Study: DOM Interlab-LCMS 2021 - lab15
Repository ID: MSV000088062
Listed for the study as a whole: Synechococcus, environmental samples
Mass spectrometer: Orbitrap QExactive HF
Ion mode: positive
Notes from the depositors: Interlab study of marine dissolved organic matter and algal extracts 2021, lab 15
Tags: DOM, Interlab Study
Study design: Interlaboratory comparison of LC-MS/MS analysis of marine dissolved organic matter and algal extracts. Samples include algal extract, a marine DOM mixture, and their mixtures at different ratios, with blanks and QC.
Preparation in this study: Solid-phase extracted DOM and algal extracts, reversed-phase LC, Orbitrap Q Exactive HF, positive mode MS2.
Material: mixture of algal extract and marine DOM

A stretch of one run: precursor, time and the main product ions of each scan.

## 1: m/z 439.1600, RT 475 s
strong (>30%): 439.158
medium (5-30%): 201.091 219.182 227.107 245.081 255.101 301.107 303.337 319.133 351.123 379.154 393.134 407.152 407.181

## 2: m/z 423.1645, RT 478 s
strong (>30%): 423.163
medium (5-30%): 175.075 218.041 218.053 229.086 231.102 243.102 257.081 257.117 271.096 285.112 303.333 363.159 391.151

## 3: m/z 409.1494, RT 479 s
strong (>30%): 409.144
medium (5-30%): 72.045 201.092 219.820 239.107 243.102 251.105 271.096 303.338 331.117 348.113 349.127 377.123 377.171

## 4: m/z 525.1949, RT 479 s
strong (>30%): 525.195
medium (5-30%): 97.066 149.060 159.080 205.087 229.087 257.117 287.108 303.330 401.137 401.172 461.197 465.151 493.181

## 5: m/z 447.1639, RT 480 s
strong (>30%): 447.165
medium (5-30%): 201.091 267.101 281.117 285.112 327.123 341.139 355.119 369.132 373.129 387.142 411.295 415.142 429.156

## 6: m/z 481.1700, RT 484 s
strong (>30%): 481.168
medium (5-30%): 86.061 114.091 218.792 255.101 271.096 303.323 303.345 308.894 417.168 421.165 449.146 463.157
weak (<5%): 385.128

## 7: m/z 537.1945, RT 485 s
strong (>30%): 537.196
medium (5-30%): 99.045 141.055 153.055 163.076 173.096 191.070 193.085 285.112 303.341 439.940 491.594 505.184 505.221

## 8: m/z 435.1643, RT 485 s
strong (>30%): 435.163
medium (5-30%): 225.091 241.086 251.106 255.102 269.118 283.096 283.133 297.112 303.332 315.122 343.118 375.145 403.137

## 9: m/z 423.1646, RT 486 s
strong (>30%): 423.163
medium (5-30%): 81.034 141.055 175.008 239.107 257.117 267.102 271.096 285.112 303.122 345.133 363.120 363.159 391.152

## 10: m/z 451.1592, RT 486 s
strong (>30%): 451.158
medium (5-30%): 303.335 419.135 419.180
weak (<5%): 147.081 201.091 215.106 217.086 221.166 241.086 257.081 285.112 287.128 327.122

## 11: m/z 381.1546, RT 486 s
strong (>30%): 381.151
medium (5-30%): 215.106 265.122 275.106 289.106 293.117 293.153 303.332 307.135 321.111 321.151 335.130 349.105 353.139

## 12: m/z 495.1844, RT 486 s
strong (>30%): 495.184
medium (5-30%): 119.050 187.075 215.107 217.085 224.763 224.775 232.062 270.340 303.329 339.122 399.147 463.172 463.242

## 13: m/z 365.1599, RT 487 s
strong (>30%): 365.155
medium (5-30%): 213.091 217.086 227.107 231.102 245.117 255.101 259.133 277.121 287.128 305.102 305.118 305.139 305.156

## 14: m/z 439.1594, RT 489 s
strong (>30%): 439.156
medium (5-30%): 219.026 273.112 283.097 291.103 303.328 305.118 319.134 347.129 347.167 351.123 379.157 379.190 407.185

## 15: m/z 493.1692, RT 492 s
strong (>30%): 493.168
medium (5-30%): 257.117 303.336 327.123 461.148
weak (<5%): 227.107 255.101 337.144 365.173 415.142 415.177 461.193 461.228 475.161

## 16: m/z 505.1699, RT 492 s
strong (>30%): 505.168
medium (5-30%): 218.981 303.342 335.091 339.122 413.126 441.119 445.149 459.166 473.146 473.187 487.197
weak (<5%): 297.112 487.161

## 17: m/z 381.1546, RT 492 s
strong (>30%): 321.115 349.106 381.150
medium (5-30%): 229.086 261.128 289.107 293.118 303.333 307.096 307.135 321.152 349.146 353.140 353.176

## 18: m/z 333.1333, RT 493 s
strong (>30%): 333.130
medium (5-30%): 213.091 227.107 241.086 245.081 245.117 255.101 259.096 273.076 273.112 273.149 287.128 301.104 315.121

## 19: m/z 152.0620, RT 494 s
strong (>30%): 152.062
weak (<5%): 64.939 74.098 106.074 109.066 110.060 120.045 124.022 124.076 124.084 124.112 137.083

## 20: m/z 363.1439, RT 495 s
strong (>30%): 363.141
medium (5-30%): 215.107 229.086 229.122 243.102 257.081 257.117 271.096 285.112 289.106 303.123 317.137 331.118 345.130

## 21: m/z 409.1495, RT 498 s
strong (>30%): 409.147
medium (5-30%): 215.106 229.085 243.101 261.112 271.096 275.107 285.111 303.344 317.102 331.117 349.127 349.145 377.122

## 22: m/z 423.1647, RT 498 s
strong (>30%): 423.163
medium (5-30%): 215.106 217.086 218.981 225.091 231.101 243.102 257.081 257.117 271.096 285.112 303.344 313.107 363.143

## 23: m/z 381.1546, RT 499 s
strong (>30%): 381.151
medium (5-30%): 261.090 265.121 275.106 293.118 303.122 307.131 321.111 321.132 321.147 335.130 349.126 349.143 353.138

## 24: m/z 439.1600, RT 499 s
strong (>30%): 439.157
medium (5-30%): 199.076 218.885 241.086 245.081 247.112 255.102 303.344 305.118 319.134 329.103 333.113 347.128 407.153

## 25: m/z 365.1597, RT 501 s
strong (>30%): 365.155
medium (5-30%): 213.091 231.102 245.081 245.118 259.097 273.113 287.128 305.102 305.118 305.139 305.157 333.110 347.150

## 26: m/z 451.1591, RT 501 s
strong (>30%): 451.158
medium (5-30%): 141.055 257.117 419.131
weak (<5%): 81.034 227.107 281.081 299.127 303.329 303.349 327.123 373.127 391.137 419.181

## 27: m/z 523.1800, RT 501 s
strong (>30%): 523.178
medium (5-30%): 177.091 201.091 220.110 303.346 491.203 505.169
weak (<5%): 120.081 123.044 153.055 255.100 313.108 381.168 445.149

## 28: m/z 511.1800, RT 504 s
strong (>30%): 511.178
medium (5-30%): 139.076 159.081 179.070 199.076 205.086 215.070 227.107 303.325 303.344 451.138 451.175 479.169 479.207

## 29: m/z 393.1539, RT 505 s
strong (>30%): 393.153
medium (5-30%): 227.107 241.086 241.122 255.101 257.117 259.096 273.112 283.096 287.128 301.107 303.338 315.122 333.133

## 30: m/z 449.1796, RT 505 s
strong (>30%): 449.179
medium (5-30%): 143.118 243.103 269.117 283.097 329.102 389.123 389.161 417.117 417.158 431.132
weak (<5%): 227.107 267.102 283.133

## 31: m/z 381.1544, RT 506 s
strong (>30%): 321.115 381.150
medium (5-30%): 289.105 293.117 303.342 307.097 307.133 307.170 321.132 321.151 335.130 335.166 349.144 353.137

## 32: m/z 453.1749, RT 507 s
strong (>30%): 453.173
medium (5-30%): 177.091 191.070 217.086 269.079 287.091 293.118 303.329 309.149 319.134 343.116 365.174 435.165 435.219

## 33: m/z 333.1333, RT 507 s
strong (>30%): 333.131
medium (5-30%): 199.112 213.091 227.107 241.086 245.118 255.102 259.097 259.133 273.075 273.112 273.147 287.127 301.105

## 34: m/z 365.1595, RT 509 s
strong (>30%): 365.156
medium (5-30%): 213.091 231.102 245.081 245.117 259.097 273.112 277.123 287.128 303.340 305.098 305.118 305.138 305.156

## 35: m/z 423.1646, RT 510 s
strong (>30%): 423.163
medium (5-30%): 218.076 243.101 303.343 313.106 331.118 335.129 345.133 391.139
weak (<5%): 215.107 231.101 257.081 271.096 317.101

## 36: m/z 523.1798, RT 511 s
strong (>30%): 523.179
medium (5-30%): 159.081 293.117 303.328 303.347 427.176
weak (<5%): 115.039 167.070 181.049 224.778 235.097 311.091 463.210 473.153

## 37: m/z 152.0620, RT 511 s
strong (>30%): 152.062
weak (<5%): 64.889 67.055 91.054 93.070 96.045 109.065 110.060 120.045 123.068 124.076 124.084 134.060 147.890

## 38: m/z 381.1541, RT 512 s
strong (>30%): 321.115 321.150 381.152
medium (5-30%): 275.107 279.138 293.119 293.153 303.122 307.134 321.132 335.129 349.106 349.144 353.138

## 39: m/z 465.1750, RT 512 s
strong (>30%): 465.173
medium (5-30%): 219.871 271.096 281.081 303.337
weak (<5%): 217.086 239.107 253.086 267.102 281.118 341.101 373.129 403.172 433.112

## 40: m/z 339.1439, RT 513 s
strong (>30%): 223.112 237.091 237.127 251.106 265.086 265.122 279.102 279.138 293.118 293.154 307.134 311.126 311.164 339.141

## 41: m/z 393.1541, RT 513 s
strong (>30%): 393.152
medium (5-30%): 217.982 227.107 243.102 255.102 273.112 283.096 287.091 287.128 301.106 303.332 315.121 333.133 361.125

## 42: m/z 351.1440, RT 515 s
strong (>30%): 351.142
medium (5-30%): 231.102 245.117 259.096 263.107 273.112 277.122 291.102 291.122 291.138 319.117 319.210 323.129 333.147

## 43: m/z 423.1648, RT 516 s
strong (>30%): 423.163
medium (5-30%): 159.081 219.171 241.086 271.097 275.107 285.113 289.107 303.344 391.137 405.155
weak (<5%): 187.075 219.102 363.142

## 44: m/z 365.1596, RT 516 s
strong (>30%): 365.156
medium (5-30%): 201.091 227.107 245.117 259.096 277.122 287.092 287.127 291.122 305.101 305.117 305.138 305.156 333.093

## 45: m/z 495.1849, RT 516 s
strong (>30%): 495.183
medium (5-30%): 95.050 123.081 163.075 179.070 201.091 224.778 239.106 271.096 303.339 325.142
weak (<5%): 153.055 329.138 343.115

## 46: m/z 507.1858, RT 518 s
strong (>30%): 507.184
medium (5-30%): 475.161
weak (<5%): 133.065 189.090 203.107 233.080 295.096 295.134 303.343 313.105 327.122 355.116 369.134 489.135

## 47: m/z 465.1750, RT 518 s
strong (>30%): 465.173
medium (5-30%): 219.033 303.348 433.151
weak (<5%): 253.086 271.096 271.132 285.112 303.327 309.112 327.123 345.131 415.139 421.182

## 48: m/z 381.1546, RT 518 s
strong (>30%): 381.151
medium (5-30%): 218.095 243.102 261.111 265.122 275.106 293.118 293.154 303.346 307.131 321.111 321.132 321.150 353.138

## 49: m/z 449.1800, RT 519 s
strong (>30%): 449.178
medium (5-30%): 218.821 255.101 265.121 269.117 303.331 311.091 329.138 389.159
weak (<5%): 227.107 251.106 297.111 343.153 417.116

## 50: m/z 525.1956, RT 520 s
strong (>30%): 525.194
medium (5-30%): 119.086 121.065 145.101 147.080 159.081 217.986 217.999 303.327 303.349 327.121 465.141 479.206 493.170

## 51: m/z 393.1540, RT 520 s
strong (>30%): 393.153
medium (5-30%): 227.107 241.086 245.117 255.102 273.112 287.091 287.128 301.105 315.121 333.096 333.112 333.133 361.128

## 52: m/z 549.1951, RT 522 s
strong (>30%): 549.194
medium (5-30%): 61.020 183.117 231.066 245.082 263.106 303.343 489.176 517.173 517.220 531.186
weak (<5%): 109.065 201.092 205.086

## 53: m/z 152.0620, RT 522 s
strong (>30%): 152.062
weak (<5%): 81.070 110.060 124.076 124.084

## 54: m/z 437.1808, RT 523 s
strong (>30%): 437.178
medium (5-30%): 218.065 227.106 243.102 257.081 271.096 285.112 299.091 303.324 303.346 313.107 331.134 405.115 419.169

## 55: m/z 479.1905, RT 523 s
strong (>30%): 479.189
medium (5-30%): 303.328 303.349 359.147 447.166
weak (<5%): 153.055 185.096 195.065 239.106 267.100 341.137 369.133 419.133 447.130

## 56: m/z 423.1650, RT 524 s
strong (>30%): 423.163
medium (5-30%): 213.091 219.272 271.097 285.112 303.122 303.341 331.118 345.133 391.138 405.275
weak (<5%): 199.112 299.091 313.107

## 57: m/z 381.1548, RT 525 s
strong (>30%): 381.151
medium (5-30%): 201.091 243.102 265.122 279.102 293.119 293.153 303.340 307.134 321.076 321.116 321.151 349.128 353.138

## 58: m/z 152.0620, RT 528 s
strong (>30%): 152.062
weak (<5%): 106.074 110.061 124.076 124.084

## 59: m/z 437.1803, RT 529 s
strong (>30%): 437.178
medium (5-30%): 197.096 218.064 218.077 229.086 239.107 243.101 271.096 271.133 281.117 285.112 303.333 317.137 359.111

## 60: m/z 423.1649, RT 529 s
strong (>30%): 423.162
medium (5-30%): 271.096 303.338 363.143 391.137 405.154
weak (<5%): 215.107 257.080 257.117 275.128 289.107 303.122 327.122 331.117
